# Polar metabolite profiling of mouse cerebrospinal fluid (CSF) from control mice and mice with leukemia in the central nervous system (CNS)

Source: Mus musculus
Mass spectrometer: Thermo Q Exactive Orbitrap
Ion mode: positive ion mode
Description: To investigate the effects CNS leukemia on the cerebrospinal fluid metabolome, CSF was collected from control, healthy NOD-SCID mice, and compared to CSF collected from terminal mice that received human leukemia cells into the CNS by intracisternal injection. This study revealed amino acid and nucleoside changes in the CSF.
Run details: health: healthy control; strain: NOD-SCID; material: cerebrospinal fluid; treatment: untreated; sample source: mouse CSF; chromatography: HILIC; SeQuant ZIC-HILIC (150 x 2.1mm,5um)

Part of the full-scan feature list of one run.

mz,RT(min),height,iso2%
136.063,9.90,3.0e6,-
241.129,9.93,2.9e7,-
156.077,9.93,2.6e7,-
111.092,9.93,5.1e6,-
136.060,9.95,1.9e7,-
184.073,9.98,3.4e7,-
328.123,10.00,6.8e6,5
321.092,10.00,5.6e6,13
299.036,10.03,2.7e6,-
508.072,10.06,1.0e7,8
505.068,10.06,4.9e6,10
419.081,10.06,2.9e6,-
277.055,10.08,1.3e7,3
200.055,10.08,7.5e6,-
322.112,10.11,5.5e6,-
120.065,10.14,1.1e7,-
293.097,10.14,6.5e6,-
232.129,10.16,1.2e7,-
205.082,10.19,1.3e7,-
166.071,10.24,3.3e8,1
212.043,10.27,2.4e7,-
276.118,10.30,4.1e7,2
220.081,10.35,3.0e6,-
224.076,10.38,7.3e6,-
191.066,10.43,6.7e6,-
102.055,10.46,1.9e7,-
148.060,10.48,3.8e7,-
210.060,10.48,1.1e7,-
192.050,10.48,6.4e6,-
254.086,10.48,5.5e6,-
178.071,10.48,2.5e6,-
318.081,10.51,1.5e7,2
101.071,10.51,6.3e6,-
112.039,10.51,5.9e6,-
131.034,10.51,4.2e6,-
250.091,10.51,4.1e6,-
231.097,10.53,3.2e6,-
231.011,10.53,2.9e6,-
249.045,10.56,5.2e6,-
277.139,10.56,4.0e6,-
